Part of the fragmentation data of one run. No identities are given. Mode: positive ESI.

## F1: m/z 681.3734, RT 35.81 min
313.333; 159 | 397.207; 170 | 487.251; 142 | 535.625; 192 | 536.272; 188 | 559.375; 221 | 561.569; 451 | 574.077; 274 | 583.930; 188 | 595.789; 280 | 596.685; 292 | 620.220; 194 | 620.826; 154 | 625.400; 288 | 634.337; 267 | 637.892; 346 | 639.225; 321 | 643.523; 140 | 649.035; 136 | 653.476; 327 | 663.419; 1000 | 664.531; 212

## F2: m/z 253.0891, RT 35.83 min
111.113; 35 | 123.129; 76 | 151.128; 71 | 155.095; 39 | 169.071; 68 | 174.971; 155 | 177.030; 163 | 192.943; 351 | 195.082; 384 | 197.156; 95 | 207.232; 90 | 211.040; 1000 | 217.130; 217 | 225.283; 50 | 235.092; 917 | 236.232; 46

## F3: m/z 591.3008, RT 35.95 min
359.152; 32 | 423.139; 40 | 453.276; 68 | 479.304; 39 | 509.289; 88 | 531.368; 35 | 535.212; 1000 | 573.257; 385 | 574.308; 81

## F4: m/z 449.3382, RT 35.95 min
93.995; 525 | 180.140; 587 | 205.249; 629 | 207.947; 707 | 214.922; 608 | 247.197; 555 | 258.732; 600 | 327.920; 570 | 346.863; 1000 | 356.227; 650 | 384.468; 646 | 390.864; 638 | 444.931; 569

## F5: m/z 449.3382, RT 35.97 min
133.140; 21 | 140.957; 29 | 243.112; 30 | 265.202; 41 | 289.176; 26 | 314.917; 31 | 344.974; 23 | 347.152; 62 | 361.983; 23 | 364.059; 56 | 372.426; 28 | 375.258; 24 | 387.245; 54 | 389.249; 37 | 390.315; 61 | 391.271; 32 | 392.337; 41 | 413.132; 27 | 421.909; 33 | 431.435; 280 | 432.308; 100 | 449.336; 1000

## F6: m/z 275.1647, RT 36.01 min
97.087; 72 | 118.979; 222 | 148.127; 115 | 149.194; 237 | 165.117; 218 | 169.080; 296 | 175.156; 256 | 177.201; 347 | 187.208; 150 | 201.992; 279 | 203.161; 1000 | 215.060; 219 | 216.891; 244 | 229.129; 803 | 230.977; 384 | 243.082; 330 | 248.185; 367 | 257.093; 639 | 258.164; 398 | 259.082; 404

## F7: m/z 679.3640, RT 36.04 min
183.995; 274 | 254.238; 50 | 311.211; 62 | 319.190; 58 | 359.290; 59 | 469.529; 63 | 500.366; 54 | 521.301; 71 | 561.331; 366 | 573.328; 96 | 574.353; 95 | 615.535; 52 | 619.216; 119 | 620.298; 52 | 633.615; 56 | 635.590; 63 | 636.257; 47 | 637.554; 50 | 643.100; 45 | 660.793; 351 | 661.760; 360 | 662.497; 1000

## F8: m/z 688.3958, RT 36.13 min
175.075; 160 | 430.212; 156 | 431.153; 258 | 432.351; 347 | 433.223; 396 | 463.546; 177 | 496.607; 155 | 498.262; 200 | 503.289; 166 | 552.445; 222 | 564.034; 293 | 600.675; 223 | 601.638; 219 | 603.097; 217 | 626.082; 222 | 628.528; 367 | 629.399; 400 | 632.416; 250 | 669.840; 1000 | 670.863; 751 | 671.740; 220 | 679.527; 282

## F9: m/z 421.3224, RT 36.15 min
113.051; 114 | 127.081; 413 | 128.096; 332 | 141.153; 105 | 149.004; 168 | 155.045; 145 | 262.205; 286 | 263.160; 186 | 275.078; 318 | 276.164; 701 | 277.114; 803 | 289.299; 194 | 290.216; 181 | 291.181; 192 | 294.267; 204 | 295.196; 278 | 308.949; 145 | 338.951; 147 | 361.118; 203 | 385.370; 89 | 403.233; 1000 | 404.360; 454

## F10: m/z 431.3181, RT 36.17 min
98.984; 1000 | 208.953; 449 | 210.950; 221 | 318.922; 42 | 320.919; 83

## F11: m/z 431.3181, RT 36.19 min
208.865; 101 | 210.991; 56 | 307.232; 32 | 318.903; 509 | 320.938; 1000 | 322.050; 38 | 413.228; 53

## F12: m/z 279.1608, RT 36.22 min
109.108; 50 | 117.038; 46 | 123.111; 58 | 148.980; 233 | 163.115; 40 | 167.119; 373 | 168.982; 53 | 176.039; 31 | 197.096; 119 | 205.059; 1000 | 209.114; 118 | 219.037; 129 | 223.084; 71 | 233.095; 43 | 236.174; 62 | 237.190; 51 | 238.141; 116 | 243.135; 188 | 251.092; 104 | 261.166; 760 | 262.098; 91

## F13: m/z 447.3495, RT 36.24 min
141.066; 603 | 149.124; 79 | 185.083; 65 | 249.250; 62 | 289.103; 1000 | 305.343; 94 | 307.235; 525 | 323.179; 53 | 335.181; 106 | 342.968; 48 | 346.060; 53 | 386.217; 76 | 387.233; 279 | 388.069; 55 | 388.718; 134 | 391.432; 78 | 402.914; 47 | 405.224; 95 | 417.512; 47 | 429.274; 578 | 430.162; 346 | 431.206; 302

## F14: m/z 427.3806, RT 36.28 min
111.040; 34 | 128.974; 119 | 141.109; 32 | 269.155; 1000 | 287.143; 217 | 409.289; 108

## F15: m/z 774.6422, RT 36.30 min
184.011; 1000 | 520.435; 54 | 756.600; 200

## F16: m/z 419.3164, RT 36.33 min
71.093; 36 | 85.117; 84 | 113.100; 49 | 127.061; 335 | 141.042; 97 | 148.937; 113 | 261.088; 179 | 275.042; 1000 | 289.060; 229 | 293.084; 219

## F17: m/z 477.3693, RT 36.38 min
261.201; 76 | 268.208; 101 | 307.280; 62 | 355.919; 73 | 365.267; 67 | 366.195; 60 | 371.399; 88 | 383.291; 75 | 391.929; 175 | 403.342; 133 | 414.350; 99 | 416.685; 148 | 417.288; 198 | 419.075; 102 | 430.692; 93 | 433.034; 286 | 436.060; 85 | 441.243; 128 | 449.782; 106 | 459.268; 1000 | 460.375; 840 | 461.345; 71

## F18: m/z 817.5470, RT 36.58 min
112.921; 66 | 115.026; 47 | 141.982; 57 | 165.190; 56 | 184.073; 1000 | 185.077; 159 | 210.235; 56 | 217.828; 51 | 433.238; 132 | 501.985; 58 | 545.891; 67 | 555.859; 71 | 813.297; 62

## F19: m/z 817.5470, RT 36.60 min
184.040; 171 | 380.263; 255 | 433.292; 557 | 463.350; 153 | 505.182; 1000 | 539.006; 352 | 645.617; 346 | 688.480; 518 | 719.484; 595 | 729.561; 132 | 732.658; 148 | 737.758; 211 | 744.595; 825 | 755.535; 163 | 757.651; 263 | 758.643; 877 | 761.480; 190 | 771.464; 136 | 772.066; 238 | 774.545; 283 | 799.547; 826 | 800.688; 248

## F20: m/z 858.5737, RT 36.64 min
184.126; 1000 | 407.174; 98 | 464.400; 84 | 502.229; 228 | 503.101; 391 | 651.501; 141 | 672.670; 101 | 673.748; 316 | 675.546; 83 | 771.504; 781 | 773.395; 357 | 785.501; 82 | 792.593; 111 | 798.638; 508 | 799.565; 273 | 814.663; 319 | 821.989; 149 | 826.858; 140 | 828.055; 145 | 840.486; 607 | 841.719; 376 | 844.778; 117

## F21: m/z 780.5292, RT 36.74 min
184.124; 93 | 562.337; 113 | 597.574; 154 | 657.662; 44 | 682.745; 35 | 695.478; 77 | 720.529; 246 | 721.523; 1000 | 724.381; 64 | 758.626; 36 | 762.729; 62 | 763.634; 40

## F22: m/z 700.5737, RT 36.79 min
184.070; 375 | 365.196; 147 | 369.353; 151 | 389.099; 158 | 402.128; 164 | 443.299; 134 | 515.226; 151 | 516.461; 125 | 579.322; 282 | 602.576; 167 | 608.572; 193 | 615.225; 300 | 637.213; 166 | 641.438; 1000 | 644.260; 235 | 663.982; 147 | 670.439; 191 | 678.119; 181 | 680.298; 137 | 682.572; 872 | 683.380; 395 | 691.159; 413

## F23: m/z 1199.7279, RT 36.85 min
673.361; 289 | 722.718; 287 | 757.429; 238 | 793.743; 510 | 796.678; 243 | 825.049; 563 | 843.294; 485 | 865.565; 1000 | 944.530; 351 | 1036.866; 230 | 1071.295; 294 | 1095.824; 306 | 1109.562; 555 | 1114.206; 340 | 1139.525; 203 | 1155.133; 190 | 1160.060; 597 | 1173.162; 290 | 1179.699; 212 | 1181.732; 907 | 1186.541; 241 | 1193.199; 381

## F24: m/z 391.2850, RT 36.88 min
113.027; 280 | 148.951; 853 | 166.941; 169 | 260.146; 32 | 261.063; 196 | 279.109; 1000 | 373.157; 39

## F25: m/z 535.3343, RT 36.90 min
367.146; 117 | 423.208; 1000 | 479.270; 241

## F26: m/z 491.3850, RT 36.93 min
152.061; 82 | 189.179; 91 | 235.060; 72 | 252.287; 155 | 253.215; 126 | 321.168; 78 | 361.217; 71 | 367.270; 118 | 385.213; 79 | 391.331; 143 | 417.229; 92 | 431.236; 388 | 433.123; 211 | 434.495; 62 | 435.306; 187 | 445.448; 156 | 447.372; 306 | 455.269; 306 | 463.787; 137 | 473.353; 1000 | 474.485; 312 | 482.235; 389

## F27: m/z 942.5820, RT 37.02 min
604.223; 365 | 604.982; 246 | 658.071; 379 | 679.368; 183 | 757.770; 214 | 779.546; 206 | 780.510; 348 | 809.487; 193 | 855.397; 521 | 857.420; 1000 | 858.439; 211 | 870.059; 202 | 882.717; 698 | 883.537; 206 | 885.518; 226 | 898.507; 483 | 906.310; 579 | 907.455; 217 | 910.718; 221 | 924.542; 567 | 925.406; 743 | 933.215; 480

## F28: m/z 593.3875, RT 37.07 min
163.069; 246 | 371.112; 677 | 372.067; 136 | 381.334; 130 | 434.844; 112 | 489.151; 134 | 506.414; 293 | 508.237; 170 | 509.300; 143 | 530.302; 262 | 532.526; 100 | 533.398; 573 | 535.308; 201 | 537.256; 198 | 547.397; 151 | 557.293; 203 | 558.523; 117 | 574.849; 318 | 575.767; 1000 | 576.513; 356 | 577.275; 156 | 584.854; 377

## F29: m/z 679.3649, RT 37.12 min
184.073; 1000 | 185.077; 213 | 186.078; 133 | 187.925; 32 | 211.953; 32 | 304.994; 35 | 331.215; 31 | 366.123; 31 | 392.145; 36 | 472.983; 34 | 560.740; 32 | 595.616; 33 | 601.283; 36 | 614.095; 31

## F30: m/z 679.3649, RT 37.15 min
184.053; 176 | 309.305; 164 | 311.042; 175 | 325.938; 116 | 350.272; 131 | 409.672; 173 | 441.152; 193 | 491.414; 293 | 505.391; 191 | 559.375; 220 | 561.331; 513 | 585.578; 161 | 595.516; 166 | 621.368; 127 | 636.846; 176 | 643.251; 181 | 648.141; 137 | 652.351; 136 | 654.220; 112 | 661.466; 1000 | 662.508; 362 | 663.125; 122

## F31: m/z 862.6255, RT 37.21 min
208.013; 54 | 436.377; 74 | 464.266; 52 | 520.798; 92 | 538.553; 47 | 544.537; 50 | 580.474; 42 | 637.492; 42 | 644.352; 42 | 677.565; 138 | 679.583; 52 | 742.695; 82 | 745.725; 45 | 759.501; 67 | 775.632; 812 | 777.841; 86 | 797.288; 55 | 801.583; 63 | 803.518; 186 | 830.491; 46 | 844.700; 1000 | 845.567; 115

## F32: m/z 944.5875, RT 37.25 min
542.132; 217 | 588.213; 471 | 607.186; 189 | 681.392; 172 | 684.568; 222 | 717.550; 125 | 782.583; 364 | 804.543; 107 | 824.531; 1000 | 825.533; 102 | 826.461; 126 | 857.669; 132 | 859.322; 231 | 859.956; 117 | 864.563; 118 | 879.549; 119 | 886.041; 230 | 908.568; 233 | 926.548; 507 | 927.582; 299 | 928.819; 133 | 935.523; 139

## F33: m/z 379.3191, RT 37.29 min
97.118; 22 | 119.116; 10 | 185.197; 14 | 197.193; 14 | 225.170; 21 | 254.834; 14 | 273.281; 18 | 277.205; 11 | 279.086; 13 | 281.176; 16 | 293.179; 15 | 301.286; 33 | 316.113; 10 | 319.267; 35 | 323.309; 19 | 332.409; 11 | 333.273; 26 | 351.121; 23 | 361.315; 221 | 362.094; 44 | 374.967; 24 | 379.316; 1000

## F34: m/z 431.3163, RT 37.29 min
98.984; 1000 | 208.953; 353 | 210.950; 171 | 311.258; 34 | 318.922; 30 | 320.919; 58

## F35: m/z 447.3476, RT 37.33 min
99.120; 94 | 141.120; 451 | 148.980; 64 | 289.264; 1000 | 293.197; 60 | 307.207; 551 | 319.333; 54 | 348.200; 58 | 359.272; 67 | 362.182; 66 | 367.310; 79 | 371.168; 145 | 387.223; 212 | 389.024; 66 | 394.784; 57 | 403.120; 53 | 405.236; 69 | 411.119; 53 | 415.354; 66 | 429.289; 451 | 430.099; 171 | 431.042; 139

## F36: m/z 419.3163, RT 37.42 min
127.048; 323 | 141.158; 54 | 148.978; 208 | 261.166; 146 | 275.089; 1000 | 289.154; 151 | 293.162; 186 | 401.409; 81

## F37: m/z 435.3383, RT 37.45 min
98.984; 1000 | 208.953; 37 | 210.950; 126 | 212.946; 30

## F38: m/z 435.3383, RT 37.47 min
127.147; 61 | 128.118; 71 | 141.082; 77 | 142.074; 41 | 210.876; 101 | 212.918; 32 | 276.192; 73 | 277.173; 74 | 290.211; 48 | 291.111; 95 | 294.216; 55 | 295.130; 73 | 309.211; 35 | 320.894; 357 | 322.021; 40 | 322.875; 1000 | 323.907; 90 | 324.851; 409 | 375.412; 45 | 379.243; 34 | 417.343; 173 | 418.284; 37

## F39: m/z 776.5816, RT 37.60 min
183.996; 1000 | 717.549; 30 | 733.266; 40 | 758.572; 358 | 759.583; 30

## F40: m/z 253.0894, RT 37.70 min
98.984; 56 | 108.927; 383 | 109.102; 66 | 116.968; 249 | 126.937; 126 | 127.112; 31 | 132.963; 142 | 135.116; 33 | 137.132; 36 | 150.956; 99 | 150.975; 30 | 151.111; 30 | 168.984; 1000 | 193.002; 138 | 195.036; 237 | 196.171; 47 | 197.117; 66 | 211.031; 148 | 229.923; 376 | 235.167; 53 | 235.205; 81 | 239.918; 65

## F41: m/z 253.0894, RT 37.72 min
111.105; 41 | 147.063; 45 | 151.075; 47 | 168.968; 34 | 174.984; 124 | 176.921; 84 | 177.939; 39 | 179.098; 118 | 193.025; 392 | 195.026; 375 | 197.144; 143 | 207.113; 48 | 209.065; 44 | 211.039; 619 | 217.154; 165 | 225.275; 48 | 235.094; 1000 | 236.199; 65 | 237.815; 40

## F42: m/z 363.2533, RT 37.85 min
95.086; 114 | 103.968; 80 | 109.100; 95 | 115.953; 63 | 149.023; 1000 | 190.819; 72 | 235.297; 63 | 251.046; 142 | 319.712; 66 | 322.854; 273 | 345.313; 107 | 358.370; 63 | 363.258; 273

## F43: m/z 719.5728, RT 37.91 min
184.112; 577 | 219.162; 127 | 373.234; 134 | 485.469; 93 | 531.532; 107 | 560.471; 137 | 588.625; 95 | 595.600; 119 | 601.480; 103 | 621.536; 133 | 642.716; 115 | 645.257; 236 | 656.465; 207 | 657.071; 140 | 659.465; 181 | 661.521; 255 | 662.226; 120 | 675.800; 184 | 689.130; 141 | 701.453; 1000 | 702.422; 225 | 709.603; 212

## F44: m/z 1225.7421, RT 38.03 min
584.800; 240 | 893.843; 303 | 969.527; 347 | 988.836; 191 | 1084.575; 342 | 1115.630; 204 | 1141.143; 270 | 1146.529; 443 | 1151.726; 229 | 1156.503; 287 | 1165.697; 354 | 1168.001; 326 | 1176.828; 286 | 1191.640; 253 | 1195.030; 501 | 1195.908; 240 | 1200.652; 413 | 1207.552; 1000 | 1208.895; 618 | 1210.358; 452 | 1215.355; 324 | 1218.430; 261

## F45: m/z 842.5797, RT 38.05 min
183.994; 319 | 463.259; 334 | 464.402; 277 | 485.272; 250 | 486.201; 450 | 502.345; 156 | 503.246; 126 | 504.341; 191 | 511.247; 137 | 557.307; 129 | 560.717; 142 | 700.595; 134 | 702.457; 162 | 755.517; 438 | 757.488; 121 | 783.314; 1000 | 784.143; 142 | 784.764; 118 | 824.492; 872 | 825.536; 460 | 826.608; 133 | 834.318; 109

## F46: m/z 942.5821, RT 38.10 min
303.025; 237 | 617.536; 285 | 677.690; 204 | 679.542; 270 | 701.517; 204 | 771.343; 206 | 780.682; 270 | 817.641; 184 | 839.688; 318 | 841.460; 187 | 845.499; 197 | 855.024; 511 | 855.686; 217 | 857.514; 1000 | 860.332; 202 | 880.532; 238 | 883.577; 229 | 888.930; 201 | 911.597; 393 | 915.846; 264 | 924.726; 760 | 925.662; 488

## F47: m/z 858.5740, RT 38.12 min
184.054; 1000 | 480.514; 228 | 501.205; 163 | 503.185; 141 | 504.159; 101 | 534.719; 138 | 547.198; 85 | 602.306; 148 | 640.499; 116 | 673.612; 277 | 704.570; 126 | 755.200; 88 | 769.482; 89 | 771.397; 549 | 784.271; 94 | 787.390; 147 | 798.720; 362 | 799.637; 321 | 800.571; 261 | 808.971; 111 | 840.502; 517 | 841.545; 257

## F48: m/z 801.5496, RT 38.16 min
184.087; 470 | 435.317; 119 | 447.295; 112 | 482.379; 122 | 489.852; 117 | 527.607; 116 | 541.478; 143 | 580.314; 168 | 581.451; 907 | 616.660; 145 | 618.563; 169 | 621.463; 189 | 655.381; 108 | 703.760; 246 | 741.578; 139 | 742.557; 395 | 745.344; 293 | 759.501; 110 | 769.323; 132 | 770.823; 121 | 783.579; 1000 | 792.347; 110

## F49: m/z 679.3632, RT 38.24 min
120.132; 47 | 133.085; 84 | 156.950; 53 | 184.073; 1000 | 185.076; 178 | 186.078; 121 | 275.904; 46 | 319.052; 46 | 426.260; 50 | 566.680; 54 | 621.337; 84 | 642.119; 67

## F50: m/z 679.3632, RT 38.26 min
183.908; 223 | 245.915; 210 | 315.154; 182 | 325.228; 209 | 406.882; 159 | 486.483; 183 | 505.315; 126 | 509.880; 233 | 533.861; 126 | 538.871; 182 | 549.328; 356 | 561.538; 312 | 564.614; 179 | 573.254; 174 | 594.119; 137 | 595.168; 152 | 617.605; 168 | 634.388; 182 | 636.258; 143 | 661.432; 1000 | 662.486; 382 | 675.837; 138

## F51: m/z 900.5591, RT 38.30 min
600.533; 45 | 601.528; 56 | 605.741; 42 | 625.194; 40 | 645.308; 50 | 667.582; 38 | 710.447; 41 | 715.589; 38 | 737.296; 35 | 778.451; 41 | 780.502; 47 | 784.791; 35 | 813.313; 93 | 815.564; 65 | 841.127; 117 | 843.473; 35 | 856.168; 94 | 857.012; 34 | 870.687; 56 | 882.648; 89 | 891.696; 49 | 900.550; 1000

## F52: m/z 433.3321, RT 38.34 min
85.056; 172 | 127.039; 584 | 141.150; 576 | 149.024; 37 | 275.054; 779 | 289.084; 1000 | 293.091; 246 | 307.137; 234 | 320.888; 62 | 322.938; 45

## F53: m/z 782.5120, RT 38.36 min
146.982; 75 | 184.073; 311 | 219.174; 1000 | 260.164; 485 | 303.170; 227 | 346.176; 348 | 577.520; 36 | 599.501; 77

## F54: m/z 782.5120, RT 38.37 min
184.010; 34 | 219.090; 68 | 260.107; 266 | 303.156; 90 | 346.124; 405 | 564.333; 1000 | 599.574; 80 | 641.558; 76 | 722.495; 36 | 723.508; 634

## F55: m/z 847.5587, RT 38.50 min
97.065; 87 | 136.915; 44 | 146.820; 37 | 158.059; 40 | 173.125; 42 | 183.064; 39 | 184.073; 222 | 205.158; 259 | 219.174; 1000 | 280.972; 49 | 298.987; 137 | 311.254; 65 | 313.274; 89 | 334.178; 62 | 396.039; 37 | 534.523; 38 | 552.340; 144 | 575.774; 51 | 609.495; 41 | 746.640; 39 | 749.551; 80 | 770.503; 80

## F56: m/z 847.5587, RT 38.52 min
219.196; 89 | 298.958; 347 | 311.292; 97 | 483.352; 91 | 508.355; 95 | 509.328; 101 | 511.378; 89 | 517.210; 309 | 524.228; 107 | 552.286; 584 | 565.277; 97 | 593.309; 90 | 605.517; 98 | 671.471; 87 | 703.558; 203 | 749.652; 171 | 770.550; 1000 | 773.590; 98 | 787.400; 190 | 788.481; 312 | 791.592; 80 | 829.442; 520

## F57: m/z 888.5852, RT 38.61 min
286.995; 117 | 455.340; 445 | 456.359; 253 | 502.257; 89 | 602.422; 113 | 633.775; 106 | 703.801; 91 | 710.038; 110 | 743.455; 99 | 768.830; 269 | 801.618; 1000 | 803.605; 172 | 822.800; 86 | 824.036; 88 | 826.962; 92 | 830.586; 88 | 831.598; 122 | 832.659; 155 | 852.563; 87 | 856.870; 260 | 870.552; 416 | 871.678; 148

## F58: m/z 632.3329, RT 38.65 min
147.106; 138 | 163.095; 812 | 222.219; 96 | 361.434; 97 | 409.032; 101 | 509.374; 262 | 512.250; 100 | 520.323; 196 | 539.278; 151 | 549.475; 122 | 562.119; 166 | 571.451; 479 | 572.791; 226 | 574.875; 121 | 576.309; 1000 | 586.480; 109 | 588.581; 103 | 613.297; 303 | 614.521; 297 | 615.135; 107 | 623.957; 293 | 625.170; 139

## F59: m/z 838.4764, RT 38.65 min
101.987; 40 | 105.937; 41 | 115.039; 37 | 160.002; 44 | 184.073; 574 | 207.998; 278 | 219.174; 146 | 262.222; 44 | 398.152; 57 | 402.163; 54 | 415.345; 48 | 620.320; 72 | 631.560; 95 | 838.477; 1000

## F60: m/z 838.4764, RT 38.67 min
398.197; 83 | 402.149; 210 | 475.304; 94 | 482.286; 104 | 500.153; 87 | 511.342; 82 | 602.314; 718 | 604.341; 60 | 618.373; 203 | 620.318; 1000 | 631.659; 143 | 653.542; 158 | 655.574; 264 | 751.517; 156 | 778.488; 191 | 779.582; 823 | 780.441; 88 | 782.541; 900 | 806.428; 106 | 807.275; 65 | 820.005; 164 | 820.697; 342

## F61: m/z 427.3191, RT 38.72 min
129.037; 72 | 143.007; 108 | 269.164; 409 | 287.211; 63 | 307.194; 1000 | 367.172; 39 | 409.274; 169 | 410.211; 44

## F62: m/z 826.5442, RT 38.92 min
184.100; 411 | 283.344; 91 | 470.351; 151 | 482.740; 102 | 490.413; 89 | 508.493; 149 | 590.741; 200 | 606.469; 592 | 607.467; 131 | 619.813; 316 | 641.586; 250 | 643.673; 136 | 739.821; 188 | 741.745; 299 | 763.490; 86 | 766.937; 103 | 767.681; 591 | 769.603; 101 | 770.535; 96 | 784.484; 93 | 808.658; 1000 | 809.585; 164

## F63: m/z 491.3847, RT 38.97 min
263.210; 281 | 268.211; 179 | 345.119; 206 | 351.404; 250 | 372.197; 239 | 375.322; 242 | 393.319; 357 | 406.040; 352 | 410.244; 234 | 415.427; 383 | 431.359; 700 | 432.145; 210 | 433.041; 325 | 433.785; 224 | 446.358; 440 | 450.979; 187 | 455.347; 1000 | 456.390; 347 | 472.343; 185 | 473.480; 778 | 475.967; 191 | 483.794; 236

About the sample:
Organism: Homo sapiens
Instrument: LTQ Orbitrap Velos
Sample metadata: treatment: mock infection; extract: MPLEx chloroform/methanol, organic phase (lipids); strain: Calu-3; method: lipidomics LC-MS/MS, positive mode, C18 column, LTQ Orbitrap Velos; material: cultured lung cells, lipid extract; time: 0 h
Title: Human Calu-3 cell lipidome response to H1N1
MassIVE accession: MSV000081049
